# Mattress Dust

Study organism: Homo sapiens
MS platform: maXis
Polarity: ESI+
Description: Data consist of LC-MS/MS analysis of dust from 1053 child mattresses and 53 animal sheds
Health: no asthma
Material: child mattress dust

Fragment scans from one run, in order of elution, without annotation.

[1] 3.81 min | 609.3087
mz=609.3098 int=100

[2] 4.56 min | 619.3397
mz=393.2133 int=6,
mz=525.2872 int=9,
mz=616.3295 int=8,
mz=616.8384 int=10,
mz=617.3343 int=7,
mz=619.3412 int=100

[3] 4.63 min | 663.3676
mz=437.2315 int=6,
mz=613.3445 int=8,
mz=660.3582 int=7,
mz=660.8539 int=7,
mz=663.3668 int=100

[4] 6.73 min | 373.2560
mz=254.2475 int=100,
mz=255.2507 int=18,
mz=298.2742 int=14,
mz=312.2606 int=5,
mz=313.2557 int=6,
mz=373.2556 int=74

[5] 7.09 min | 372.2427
mz=251.1556 int=4,
mz=268.2621 int=12,
mz=269.2649 int=4,
mz=356.2127 int=22,
mz=357.2108 int=9,
mz=358.2201 int=6,
mz=372.2431 int=100

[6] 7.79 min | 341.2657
mz=282.2757 int=5,
mz=296.2942 int=100,
mz=297.3000 int=24

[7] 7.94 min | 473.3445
mz=115.9630 int=10,
mz=195.9191 int=4,
mz=471.3425 int=5,
mz=473.3431 int=100

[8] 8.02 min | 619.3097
mz=239.0873 int=3,
mz=426.3922 int=4,
mz=499.3600 int=8,
mz=500.3715 int=6,
mz=619.3096 int=100

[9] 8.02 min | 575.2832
mz=133.0862 int=6,
mz=142.9384 int=6,
mz=455.3357 int=11,
mz=456.3404 int=5,
mz=495.3239 int=6,
mz=575.2817 int=100

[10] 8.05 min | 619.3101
mz=499.3598 int=9,
mz=500.3651 int=3,
mz=539.3620 int=2,
mz=617.4022 int=1,
mz=619.3107 int=100

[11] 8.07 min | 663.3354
mz=543.3786 int=6,
mz=544.3897 int=2,
mz=563.4042 int=2,
mz=583.3806 int=2,
mz=663.3364 int=100

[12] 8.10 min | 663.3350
mz=543.3885 int=4,
mz=663.3351 int=100

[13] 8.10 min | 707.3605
mz=587.4073 int=5,
mz=588.4166 int=2,
mz=605.4146 int=3,
mz=606.4176 int=3,
mz=607.4294 int=4,
mz=707.3613 int=100

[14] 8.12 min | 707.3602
mz=133.0837 int=3,
mz=587.4118 int=3,
mz=606.4222 int=4,
mz=607.4225 int=8,
mz=707.3618 int=100

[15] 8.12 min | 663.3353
mz=133.0870 int=5,
mz=543.3890 int=6,
mz=563.3855 int=5,
mz=660.3845 int=5,
mz=661.4286 int=5,
mz=663.3365 int=100

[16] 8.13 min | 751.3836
mz=650.4499 int=7,
mz=651.4598 int=6,
mz=751.3896 int=100

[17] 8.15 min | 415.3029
mz=132.1010 int=5,
mz=147.0439 int=7,
mz=281.2496 int=7,
mz=283.2608 int=8,
mz=295.2614 int=11,
mz=415.3015 int=100

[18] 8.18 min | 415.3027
mz=132.1003 int=6,
mz=147.0426 int=8,
mz=281.2388 int=5,
mz=283.2549 int=4,
mz=295.2593 int=6,
mz=309.2747 int=12,
mz=354.3365 int=7,
mz=396.1405 int=4,
mz=415.3028 int=100

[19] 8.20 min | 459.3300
mz=354.3331 int=14,
mz=459.3291 int=100

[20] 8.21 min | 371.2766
mz=124.0825 int=7,
mz=283.2639 int=4,
mz=309.2799 int=4,
mz=310.3104 int=87,
mz=311.3125 int=10,
mz=312.3124 int=5,
mz=354.3358 int=16,
mz=355.3372 int=4,
mz=371.2770 int=100

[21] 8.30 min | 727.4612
mz=727.4597 int=100

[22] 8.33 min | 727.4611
mz=727.4608 int=100

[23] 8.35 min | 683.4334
mz=683.4338 int=100

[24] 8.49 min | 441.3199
mz=283.2644 int=36,
mz=441.3146 int=100

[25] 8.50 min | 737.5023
mz=737.5016 int=100

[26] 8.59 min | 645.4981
mz=133.0852 int=100,
mz=134.0891 int=20,
mz=161.1183 int=22,
mz=177.1127 int=65,
mz=265.1695 int=27,
mz=627.4756 int=48

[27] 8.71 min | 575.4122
mz=144.0742 int=2,
mz=215.1270 int=9,
mz=216.1318 int=5,
mz=283.2618 int=10,
mz=284.2640 int=5,
mz=575.4135 int=100

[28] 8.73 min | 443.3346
mz=309.2786 int=39,
mz=310.2804 int=8,
mz=311.2792 int=2,
mz=323.2935 int=3,
mz=443.3345 int=100

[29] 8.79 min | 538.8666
mz=133.0845 int=100,
mz=144.0770 int=82,
mz=177.1113 int=81,
mz=221.1369 int=47,
mz=289.1674 int=51,
mz=333.1906 int=97,
mz=340.3232 int=48,
mz=377.2131 int=42

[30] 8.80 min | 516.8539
mz=133.0855 int=94,
mz=144.0789 int=60,
mz=177.1104 int=100,
mz=221.1382 int=40,
mz=289.1603 int=47,
mz=333.1905 int=35,
mz=375.2203 int=35,
mz=377.2185 int=30,
mz=419.2302 int=35
